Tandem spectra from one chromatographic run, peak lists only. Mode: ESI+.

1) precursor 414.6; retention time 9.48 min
397.6 51
379.6 76
365.5 100
365.5 33
347.5 69
337.5 43
337.5 28
333.5 34
319.5 61
305.4 53
301.4 31
287.4 44
259.4 38
245.4 32

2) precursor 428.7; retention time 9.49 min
428.8 56
411.6 67
411.6 46
393.6 86
379.6 100
379.5 59
361.5 80
351.5 38
333.5 64
319.5 38
319.4 38
315.5 38
301.4 41
273.4 39

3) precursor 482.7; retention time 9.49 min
467.7 79
467.7 52
449.7 93
449.6 61
435.6 83
435.6 100
417.6 74
417.6 57
407.6 40
403.5 37
399.6 41
389.6 46
389.5 60
375.5 42

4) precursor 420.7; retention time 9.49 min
420.7 85
403.6 4
403.6 4
371.5 4
343.5 5
289.6 15
288.6 100
270.5 14
73.1 10

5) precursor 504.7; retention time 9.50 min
504.8 46
504.7 58
487.8 41
487.7 100
487.7 80
473.7 41
469.7 74
455.7 46
409.6 54
303.4 49
195.3 42
151.2 42
123.2 47
109.2 41

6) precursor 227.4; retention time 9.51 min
209.4 100
191.3 36
173.3 67
167.3 27
149.3 26
149.2 24
133.2 85
131.2 25
121.2 25
107.2 33
97.2 29
93.2 29
91.1 30
81.2 37

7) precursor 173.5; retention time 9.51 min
173.5 8
173.3 32
173.3 10
145.2 7
131.2 19
117.2 7
109.2 4
59.1 100
57.1 35

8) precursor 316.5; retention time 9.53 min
299.5 16
267.4 56
249.4 35
231.4 18
221.4 100
205.4 15
203.3 34
187.3 15
185.3 18
161.3 12
139.2 12
121.2 11
119.2 14
81.2 20

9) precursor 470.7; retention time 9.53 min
470.7 33
453.7 69
453.6 35
435.7 34
435.6 89
421.6 100
421.6 64
403.6 72
389.5 37
375.6 47
375.5 30
361.5 36
357.5 30
343.5 34

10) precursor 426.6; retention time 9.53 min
409.6 78
391.6 74
377.5 100
363.5 36
359.5 60
349.5 40
345.5 29
335.5 28
331.5 49
317.5 47
313.5 27
299.4 45
289.4 24
271.4 29

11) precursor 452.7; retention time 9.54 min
452.7 41
435.6 100
435.6 34
417.6 37
417.6 73
403.6 82
389.6 33
385.5 55
375.6 51
371.6 31
361.5 31
357.5 55
343.5 49
329.5 33

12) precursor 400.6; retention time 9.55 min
383.6 42
365.6 26
365.5 38
351.5 25
351.5 65
333.5 29
323.5 32
319.4 23
305.4 32
291.4 35
273.4 28
245.4 29
169.3 98
109.2 100

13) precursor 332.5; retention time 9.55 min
332.6 25
283.4 9
265.4 6
252.4 10
251.4 100
233.3 30
223.4 23
215.3 17
205.3 19
195.3 6
187.3 13
135.2 6
123.2 15
111.2 41

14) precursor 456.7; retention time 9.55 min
441.7 47
423.6 72
409.6 100
409.6 78
391.6 77
391.5 36
381.5 38
377.5 44
363.5 48
359.5 44
349.5 44
349.5 49
331.5 44
173.5 46

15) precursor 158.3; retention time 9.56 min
158.3 100
158.3 2
102.2 34
57.1 22

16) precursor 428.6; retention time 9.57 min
411.6 56
411.6 47
393.6 73
379.6 100
379.5 80
361.5 68
351.5 44
347.5 40
333.5 81
333.5 37
319.5 39
319.4 49
315.5 66
301.4 47

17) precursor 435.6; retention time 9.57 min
435.8 70
435.7 32
435.6 100
435.6 56
419.6 55
419.6 47
417.6 29
403.6 41
401.6 46
387.5 27
357.5 36
343.5 27
297.4 28
289.6 58

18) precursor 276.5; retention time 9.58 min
228.4 50
227.4 7
214.3 35
213.3 7
196.3 50
195.3 12
182.3 8
178.3 9
168.3 100
167.3 34
150.2 20
149.2 8
140.3 10
122.2 10

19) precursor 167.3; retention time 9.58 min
167.3 31
149.2 21
139.2 53
121.2 29
107.2 23
107.2 14
97.2 26
93.2 33
83.1 27
79.1 36
69.1 18
67.1 22
55.1 17
55.1 100

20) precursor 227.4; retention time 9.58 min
213.3 11
195.3 14
177.3 7
167.3 100
149.2 19
139.2 33
131.2 8
121.2 22
111.2 11
107.2 10
97.2 10
93.2 12
83.1 8
55.1 13

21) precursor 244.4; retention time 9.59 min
244.5 18
212.4 100
194.3 15
184.4 7
167.3 16
166.3 22
149.3 32
107.2 8
93.2 10
83.2 15
81.2 11
69.1 14
67.1 7
57.1 9

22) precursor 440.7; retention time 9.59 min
423.6 75
423.6 39
405.6 88
391.6 100
391.5 43
377.6 28
373.5 51
363.5 33
359.5 29
345.5 48
331.5 37
327.5 28
313.5 35
285.4 28

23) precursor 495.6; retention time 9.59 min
495.7 11
495.6 100
479.7 11
461.6 9
447.6 10
159.3 10
145.2 12
133.2 13
131.2 9
117.2 9
105.2 8
93.2 12
89.1 15
85.1 11

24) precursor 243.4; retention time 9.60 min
229.4 31
225.4 18
212.4 19
211.3 15
193.3 100
175.3 62
165.3 32
157.3 30
147.3 80
133.2 18
119.2 14
97.2 13
91.1 13
81.2 17

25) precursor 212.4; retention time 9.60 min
212.4 100
194.3 34
184.4 25
167.3 26
166.3 94
149.3 73
107.2 31
93.2 43
83.2 56
81.2 45
69.1 68
67.1 27
57.1 20
55.1 41

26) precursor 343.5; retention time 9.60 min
343.5 28
244.3 7
243.3 100
199.3 22
187.2 8
169.2 5
163.2 4
143.2 48
142.3 5
125.1 18
101.2 22
99.1 52
89.1 7
83.2 30

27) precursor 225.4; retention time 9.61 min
225.4 100
225.4 96
193.3 40
184.4 29
175.3 35
165.3 51
151.3 67
147.3 63
133.2 29
118.1 29
100.2 34
95.2 36
81.2 32
57.1 61

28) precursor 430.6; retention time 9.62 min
413.6 38
395.6 36
381.6 36
381.5 100
363.5 42
363.5 48
353.5 57
349.5 43
335.5 46
321.5 42
303.4 40
289.4 33
243.3 32
173.5 30

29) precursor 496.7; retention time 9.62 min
496.6 100
479.7 71
479.7 55
462.7 29
461.7 30
461.7 87
461.6 43
447.6 63
447.6 57
429.6 52
429.6 28
419.6 31
401.6 35
401.6 32

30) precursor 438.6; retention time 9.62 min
421.6 12
421.6 32
407.6 19
403.6 12
403.6 18
397.6 48
389.5 24
371.5 13
365.5 100
361.5 18
343.5 17
337.5 14
329.5 11
323.5 50

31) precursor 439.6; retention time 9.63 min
439.6 52
423.6 13
421.6 17
407.6 19
405.6 12
397.6 44
391.6 15
366.5 16
365.5 100
361.5 20
337.5 13
324.5 11
323.5 59
311.4 9

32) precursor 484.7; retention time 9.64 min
467.7 73
467.7 74
449.7 100
449.6 67
435.6 92
435.6 99
417.6 76
417.6 64
407.6 43
403.5 43
399.6 43
389.5 47
375.5 51
357.5 43

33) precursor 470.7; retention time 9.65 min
453.7 61
453.6 39
435.7 40
435.6 91
421.6 100
421.6 59
407.6 32
403.6 68
393.6 37
389.5 43
375.6 45
361.5 48
361.5 32
343.5 37

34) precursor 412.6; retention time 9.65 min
412.7 100
395.6 28
395.6 35
377.6 36
377.5 22
363.5 22
363.5 42
349.5 19
345.5 24
335.5 24
317.5 17
317.5 28
303.4 21
285.4 19

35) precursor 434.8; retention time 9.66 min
434.8 69
289.6 15
288.6 100
270.5 5
75.1 12

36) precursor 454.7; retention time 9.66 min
437.7 83
437.6 61
419.6 100
419.6 47
405.6 74
405.6 74
387.6 75
377.6 37
377.5 46
359.5 59
359.5 40
345.5 35
345.5 37
341.5 36

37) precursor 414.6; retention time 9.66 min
397.6 69
379.6 52
365.5 100
365.5 28
347.5 66
337.5 34
333.5 38
319.5 62
315.4 27
305.4 50
287.4 47
259.4 41
245.4 29
227.3 27

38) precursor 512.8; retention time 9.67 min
496.7 37
495.7 62
478.7 41
477.7 48
477.7 88
464.7 36
463.7 100
463.6 53
445.6 81
431.6 44
417.6 47
403.6 42
385.5 34
173.5 43

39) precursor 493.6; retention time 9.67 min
493.7 34
493.7 100
493.7 35
493.6 97
477.7 40
477.6 18
459.7 18
459.7 30
445.6 36
427.6 20
399.6 24
173.5 29
117.2 23
105.2 18

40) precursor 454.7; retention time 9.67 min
437.7 75
437.6 97
419.6 100
419.6 52
405.6 83
405.6 93
387.6 81
387.5 43
377.5 52
373.5 43
359.5 56
359.5 48
345.5 42
327.5 41

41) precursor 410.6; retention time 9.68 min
410.6 33
393.6 100
393.5 31
379.6 32
375.6 77
361.5 91
361.5 42
347.5 30
343.5 47
333.5 46
333.5 33
315.5 47
301.4 38
273.4 31

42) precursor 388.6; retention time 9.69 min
339.5 12
322.5 6
321.5 40
307.5 10
307.4 7
290.4 17
289.4 100
279.4 7
261.4 10
261.4 6
247.4 28
173.5 9
173.3 6
95.1 8

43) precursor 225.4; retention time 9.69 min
225.4 100
225.4 3
193.3 8
175.3 5
147.3 20
143.3 12
131.2 4
119.2 3
118.1 4
105.2 5
100.2 33
83.2 12
61.1 13
55.1 6

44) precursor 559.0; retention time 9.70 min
559.0 12
558.9 27
542.9 24
541.9 38
491.7 5
349.6 6
309.5 7
291.5 12
233.4 29
176.3 7
175.3 56
118.2 7
117.2 100
115.2 13

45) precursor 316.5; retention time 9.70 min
299.5 12
268.4 10
267.4 100
249.4 74
231.4 41
221.4 43
213.3 7
203.3 25
185.3 10
161.3 11
149.3 19
139.2 7
137.2 14
81.2 7

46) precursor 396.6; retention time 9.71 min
379.6 69
361.6 100
361.5 33
347.5 57
333.5 28
329.5 56
329.5 32
319.5 54
305.4 35
301.4 35
287.4 47
287.4 33
259.4 35
245.4 35

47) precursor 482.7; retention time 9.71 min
467.7 62
467.7 56
449.7 85
449.6 44
435.6 79
435.6 100
417.6 64
417.6 39
407.6 37
403.6 38
389.5 51
375.5 42
357.5 35
357.5 33

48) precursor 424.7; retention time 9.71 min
424.6 43
407.6 100
407.6 77
393.5 49
389.6 88
389.5 53
375.6 75
375.5 94
357.5 54
347.5 60
329.5 56
329.5 45
315.5 50
315.4 43

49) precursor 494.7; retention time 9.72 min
494.8 45
478.7 44
477.7 64
477.7 100
459.7 87
459.7 99
445.6 85
441.7 47
427.6 59
417.6 48
399.6 53
385.5 46
145.2 51
95.2 48

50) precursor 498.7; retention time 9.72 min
481.7 54
463.7 73
463.7 74
450.6 46
449.7 49
449.6 100
431.6 54
431.6 65
421.6 47
417.6 44
403.6 55
389.5 41
371.5 44
173.5 44

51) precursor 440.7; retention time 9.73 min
425.6 60
425.6 64
407.6 92
407.6 57
393.6 79
393.5 100
375.6 78
375.5 43
365.5 65
361.5 40
351.5 40
347.5 57
333.5 42
315.5 47

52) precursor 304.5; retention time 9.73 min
304.6 64
269.4 38
255.4 100
237.4 78
223.4 58
219.4 27
209.4 37
191.3 52
173.3 69
167.3 32
122.2 21
107.2 22
95.2 26
81.2 17

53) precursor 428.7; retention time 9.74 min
428.8 77
411.6 53
393.6 71
379.6 94
379.5 40
361.5 57
347.5 25
333.5 42
329.5 26
319.5 29
315.5 32
301.4 37
283.4 28
102.2 100

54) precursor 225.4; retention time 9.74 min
225.4 100
225.4 20
197.3 12
193.3 15
175.3 6
165.3 7
147.3 24
143.3 11
105.2 8
100.2 34
83.2 13
61.1 13
57.1 7
55.1 6

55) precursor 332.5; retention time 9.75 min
297.5 11
283.4 7
266.4 12
265.4 100
251.4 24
233.3 32
223.4 29
209.3 7
205.3 13
191.3 21
167.2 10
149.2 5
135.2 5
111.2 5

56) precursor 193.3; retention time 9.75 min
193.3 43
175.3 20
165.3 12
149.2 13
147.3 100
133.2 6
131.2 11
119.2 27
105.2 28
93.2 6
91.1 18
81.2 7
79.1 5
67.1 5

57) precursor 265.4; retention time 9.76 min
265.4 95
251.4 35
233.3 100
225.4 44
223.4 31
215.3 21
205.3 41
191.3 48
167.2 20
135.2 74
111.2 29
107.2 39
95.1 25
81.2 21

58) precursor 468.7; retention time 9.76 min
468.7 35
451.7 56
451.6 63
433.7 69
433.6 63
419.6 51
419.6 84
415.6 33
401.6 54
401.6 36
391.6 31
373.6 36
373.5 42
247.2 100

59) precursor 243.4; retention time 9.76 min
229.4 20
225.4 18
211.3 13
193.3 100
175.3 22
165.3 41
149.2 7
147.3 72
123.2 7
121.2 5
119.2 13
105.2 12
91.1 6
81.2 9

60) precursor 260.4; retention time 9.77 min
243.4 21
229.4 36
225.4 30
211.3 17
197.3 8
193.3 100
175.3 16
165.3 34
147.3 53
133.2 4
123.2 5
119.2 6
105.2 5
81.2 5

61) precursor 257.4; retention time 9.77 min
225.4 100
207.3 8
197.3 80
179.3 11
161.3 20
147.3 8
125.2 15
121.2 15
119.2 10
107.2 14
95.2 12
93.2 8
81.2 9
57.1 18

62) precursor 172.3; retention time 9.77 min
172.3 100
130.3 23
116.2 27
74.2 3
60.1 20
57.1 11

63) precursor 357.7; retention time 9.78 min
275.4 4
247.4 8
242.5 8
241.5 6
227.4 10
226.4 100

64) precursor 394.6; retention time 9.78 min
377.6 34
377.5 17
359.5 21
346.5 19
345.5 100
317.5 15
303.5 35
299.5 17
287.4 44
285.4 25
261.4 28
259.4 17
219.3 17
90.1 15

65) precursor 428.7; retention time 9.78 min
392.6 22
379.6 12
317.5 17
254.4 14
221.3 12
215.3 15
214.4 27
197.3 88
165.3 100
157.2 22
123.2 13
109.2 17
95.1 15
83.1 22

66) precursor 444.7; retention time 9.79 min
444.7 100
427.6 22
409.6 18
409.6 30
395.6 58
395.5 18
377.5 33
363.5 28
349.5 25
345.5 19
335.5 19
317.5 28
285.4 18
173.5 24

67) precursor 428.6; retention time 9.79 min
392.6 20
317.5 17
254.4 15
215.3 13
214.4 24
197.3 84
165.3 100
157.2 20
125.2 12
123.2 14
109.2 18
95.2 13
95.1 17
83.1 23

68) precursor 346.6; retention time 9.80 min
346.7 36
297.5 18
279.4 47
265.4 27
247.4 70
233.4 26
229.3 40
219.4 79
201.3 100
173.3 15
159.3 18
153.2 17
133.2 15
115.2 21

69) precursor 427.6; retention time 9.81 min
392.6 23
379.6 17
317.5 20
254.4 18
215.3 16
214.4 26
197.3 90
165.3 100
157.2 21
123.2 14
109.2 16
95.2 14
95.1 15
83.1 21

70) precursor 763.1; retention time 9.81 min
763.2 6
427.4 4
289.6 18
288.6 100
244.5 20
229.3 4
173.5 5

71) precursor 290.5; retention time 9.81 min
290.6 100
241.4 26
209.3 18
195.3 21
191.3 7
163.3 35
145.2 7
135.3 9
125.2 10
121.2 6
111.2 10
107.2 7
106.2 11
88.2 6

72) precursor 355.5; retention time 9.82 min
339.5 49
321.5 35
263.4 39
261.4 35
245.4 35
233.4 38
217.3 36
203.3 41
176.3 42
158.3 100
141.2 32
140.2 50
137.2 33
95.2 36

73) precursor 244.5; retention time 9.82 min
244.5 100
194.3 1
85.2 5
71.2 11
62.1 23
57.1 18

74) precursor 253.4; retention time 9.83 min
253.4 100
235.4 18
225.4 30
221.3 30
198.3 23
177.3 22
149.3 50
133.2 22
109.2 43
107.2 23
95.2 26
93.2 19
81.2 21
57.1 20

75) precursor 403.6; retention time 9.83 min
403.6 72
403.6 100
387.6 35
385.6 33
371.5 30
355.5 28
344.5 26
343.5 31
337.5 31
325.5 25
288.6 33
181.3 24
137.2 24
123.2 26

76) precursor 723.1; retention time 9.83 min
723.1 7
723.0 5
688.0 6
655.9 5
297.5 5
289.6 21
288.6 100
262.4 5
245.5 5
244.5 47
173.5 45
163.2 5
143.2 5
133.2 8

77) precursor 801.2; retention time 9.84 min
501.2 5
289.6 17
288.6 100
245.5 7
244.5 27
240.5 15
218.2 5
213.2 5
209.1 5
173.5 10
146.9 6
146.9 5
146.8 6
111.2 5

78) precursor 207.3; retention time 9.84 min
207.3 100
189.3 42
173.5 64
161.3 77
151.3 29
147.3 32
147.2 27
133.2 36
119.2 60
105.2 38
95.2 25
93.2 28
91.1 27
85.0 45

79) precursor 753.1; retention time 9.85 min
753.2 7
753.0 9
687.0 7
671.9 6
613.4 6
548.3 6
372.3 6
291.4 6
289.6 20
288.6 100
244.5 42
240.5 12
173.5 13
173.5 41

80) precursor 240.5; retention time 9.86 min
240.5 100
209.3 6
191.3 5
183.4 4
163.3 22
135.3 5
125.2 14
121.2 4
111.2 13
109.2 4
95.2 6
71.2 4
67.1 5
57.1 8

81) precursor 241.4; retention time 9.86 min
241.5 32
209.3 25
200.4 17
191.3 20
163.3 100
145.2 18
135.3 26
125.2 62
121.2 21
111.2 58
85.1 12
79.1 15
67.1 18
57.1 12

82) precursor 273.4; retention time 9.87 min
241.4 12
209.3 31
195.3 39
191.3 19
163.3 100
145.2 23
135.3 31
125.2 29
121.2 23
111.2 30
85.1 16
81.2 10
79.1 9
67.1 18

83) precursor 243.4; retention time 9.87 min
229.4 36
211.3 13
193.3 100
175.3 24
165.3 41
147.3 95
133.2 8
131.2 7
123.2 8
123.2 7
119.2 7
109.2 10
105.2 25
81.2 11

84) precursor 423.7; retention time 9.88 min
423.7 17
241.5 12
240.5 100

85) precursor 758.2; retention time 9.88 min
758.2 100
741.2 6
740.2 11
724.0 4
699.1 16
698.1 28
681.1 8
680.1 6
288.6 11
251.4 3
244.5 4
203.3 3
173.6 5
173.5 28

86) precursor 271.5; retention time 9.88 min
271.6 100
271.4 25
271.4 24
207.3 31
179.3 23
175.3 38
161.3 24
161.3 22
147.3 18
133.2 27
119.2 20
95.2 45
81.2 25
57.1 19

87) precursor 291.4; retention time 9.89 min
291.5 29
291.4 81
259.4 51
251.3 31
242.4 80
231.4 63
231.3 30
210.3 60
196.3 53
171.3 26
164.3 100
163.3 40
125.2 28
111.2 31

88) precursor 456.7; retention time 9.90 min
439.7 25
439.6 69
421.6 43
421.6 55
407.6 32
407.6 100
389.6 35
389.5 45
379.6 43
375.5 38
365.5 26
361.5 42
347.5 37
329.5 39

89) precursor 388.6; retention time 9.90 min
388.7 17
353.5 23
339.5 16
339.5 22
322.5 18
321.5 100
303.5 22
289.4 81
261.4 20
247.4 19
191.3 25
167.2 56
153.2 16
107.2 20

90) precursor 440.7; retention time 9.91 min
423.6 93
423.6 28
409.6 28
405.6 82
391.6 100
391.5 30
373.5 53
363.5 36
359.5 31
345.5 54
331.5 39
313.5 30
299.4 25
173.5 26

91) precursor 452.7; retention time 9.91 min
437.7 90
437.6 51
419.6 100
419.6 34
405.6 97
405.6 84
387.6 82
377.5 46
363.5 39
359.5 55
359.5 34
345.5 40
345.5 34
327.5 35

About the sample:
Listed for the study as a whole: Synechococcus, environmental samples
Mass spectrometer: Orbitrap ID-X
Study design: Interlaboratory comparison of LC-MS analysis of marine dissolved organic matter and algal extracts. Samples include algal extracts (A), a mixture (M), and dilutions/mixtures thereof, with blanks and QC mixes measured in triplicate in positive mode.
Preparation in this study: Solid-phase extraction (PPL) of marine DOM and algal extracts; LC-MS/MS on Orbitrap ID-X, positive mode, data-dependent MS2.
This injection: method: Orbitrap ID-X, positive mode, MS2; extract: PPL solid-phase extraction; material: marine dissolved organic matter
Dataset: DOM Interlab-LCMS 2021 - lab13
Repository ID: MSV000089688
